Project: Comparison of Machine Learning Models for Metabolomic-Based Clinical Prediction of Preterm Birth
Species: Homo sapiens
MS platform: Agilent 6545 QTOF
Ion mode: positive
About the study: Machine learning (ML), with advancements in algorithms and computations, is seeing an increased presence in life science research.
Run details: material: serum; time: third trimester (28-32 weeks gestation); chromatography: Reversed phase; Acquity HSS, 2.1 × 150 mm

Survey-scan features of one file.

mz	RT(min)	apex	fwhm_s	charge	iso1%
567.398	13.14	6.7e2	4	-	-
469.325	13.14	6.3e2	4	-	-
607.390	13.15	4.2e3	4	1	28
558.471	13.15	1.8e3	3	-	-
463.374	13.15	1.4e3	3	1	35
611.424	13.15	8.7e2	4	1	37
631.452	13.15	7.3e2	4	1	39
675.377	13.16	6.0e2	5	-	-
380.208	13.17	4.2e3	9	1	21
339.181	13.17	1.4e3	9	-	-
407.168	13.18	6.2e2	8	-	-
578.403	13.21	7.5e2	3	1	50
540.460	13.22	9.6e2	5	1	40
586.502	13.42	9.7e2	6	1	28
563.426	13.42	3.5e3	6	-	-
409.234	13.49	9.2e2	4	-	-
517.384	13.52	1.1e3	6	-	-
515.368	13.57	9.9e2	4	1	33
543.400	13.58	6.1e2	10	-	-
483.306	13.70	1.1e3	4	1	33
146.980	13.77	3.6e3	95	-	-
105.953	13.78	8.8e2	85	-	-
537.410	13.86	7.3e2	4	-	-
103.955	13.91	2.0e3	96	-	-
284.910	13.91	1.8e3	35	-	-
245.879	13.96	1.0e3	34	-	-
286.905	14.00	7.7e2	35	-	-
553.337	14.10	7.4e2	6	-	-
595.491	14.10	6.3e2	6	-	-
640.549	14.11	3.3e3	4	1	36
639.455	14.11	8.7e2	5	-	-
341.197	14.11	6.6e2	5	-	-
388.210	14.11	6.6e2	70	-	-
541.382	14.12	1.3e3	4	1	26
382.223	14.12	8.4e2	5	-	-
199.169	14.12	7.3e2	5	-	-
460.267	14.15	1.2e3	74	-	-
441.403	14.22	7.7e2	6	-	-
396.346	14.23	6.7e2	4	-	-
365.134	14.34	1.1e3	28	-	-
715.231	14.47	1.1e3	28	-	-
393.296	14.50	9.8e2	5	-	-
629.233	14.57	9.6e2	5	1	31
299.138	14.59	2.5e3	6	-	-
581.237	14.59	8.0e2	5	-	-
284.114	14.59	1.3e3	5	-	-
283.106	14.59	9.1e2	5	-	-
583.252	14.59	6.3e2	5	-	-
607.251	14.60	7.8e2	5	-	-
641.188	14.61	1.3e3	6	-	-
494.564	14.62	6.7e2	75	-	-
584.261	14.63	4.6e3	6	-	-
285.911	14.69	6.8e2	14	-	-
338.340	14.70	2.9e3	6	1	20
643.567	14.72	6.4e2	4	-	-
141.983	14.73	1.8e3	12	-	-
86.941	14.73	6.2e2	15	-	-
188.978	14.73	1.2e3	13	-	-
147.952	14.73	6.4e2	12	-	-
126.967	14.74	3.3e3	14	1	12
87.936	14.75	1.2e3	13	-	-
113.947	14.75	8.5e2	15	-	-
57.934	14.75	7.3e2	13	-	-
494.809	14.75	6.4e2	9	-	-
85.941	14.75	2.8e3	12	-	-
124.964	14.75	2.0e3	8	-	-
286.905	14.75	1.7e3	13	1	18
91.008	14.75	1.5e3	10	-	-
111.020	14.75	1.1e3	10	-	-
114.956	14.76	4.3e3	13	-	-
70.991	14.76	4.0e3	8	-	-
160.949	14.76	2.3e3	11	-	-
142.991	14.76	1.9e3	14	-	-
117.959	14.76	1.4e3	10	-	-
138.980	14.76	1.1e3	7	-	-
252.972	14.76	7.8e2	19	-	-
71.990	14.76	7.3e2	7	-	-
112.018	14.76	6.2e2	10	-	-
100.956	14.76	4.6e3	14	-	-
284.910	14.76	4.6e3	12	-	-
140.995	14.76	4.4e3	15	-	-
115.964	14.76	3.0e3	13	-	-
116.952	14.76	1.6e3	12	-	-
92.503	14.76	1.2e3	10	-	-
78.999	14.76	8.9e2	8	-	-
162.944	14.76	8.8e2	11	-	-
102.954	14.76	6.5e2	13	-	-
101.964	14.77	2.5e3	13	-	-
84.945	14.77	1.5e3	12	-	-
92.006	14.77	1.2e3	8	-	-
125.972	14.77	7.2e2	12	-	-
187.983	14.78	9.8e2	13	-	-
686.200	14.82	2.8e3	17	1	41
615.537	14.82	8.5e2	17	-	-
614.533	14.84	2.5e3	16	-	-
642.565	14.84	1.3e3	5	1	44
317.268	14.85	3.9e3	7	1	17
263.236	14.85	1.1e3	8	-	-
597.506	14.85	9.7e2	16	-	-
253.252	14.85	8.3e2	7	-	-
299.257	14.86	2.4e3	6	1	17
654.430	14.87	1.9e3	19	-	-
655.424	14.96	2.1e3	20	1	35
651.421	14.97	6.3e2	10	-	-
619.489	15.08	4.3e3	1	-	-
90.507	15.08	2.9e3	1	-	-
118.122	15.13	6.1e2	4	-	-
924.013	15.19	2.4e3	7	-	-
118.122	15.33	6.0e2	9	-	-
122.053	15.38	2.8e3	16	-	-
118.122	15.61	6.4e2	11	-	-
118.122	15.83	6.7e2	7	-	-
122.053	15.97	2.7e3	23	-	-
118.122	16.32	6.0e2	3	-	-
118.122	16.69	6.3e2	2	-	-
122.053	17.06	3.2e3	25	-	-
118.122	17.22	6.9e2	24	-	-
924.013	17.34	2.9e3	53	-	-
924.013	17.91	3.1e3	28	-	-
122.053	18.13	2.9e3	12	-	-
118.122	18.55	6.6e2	5	-	-
118.122	18.75	6.0e2	7	-	-
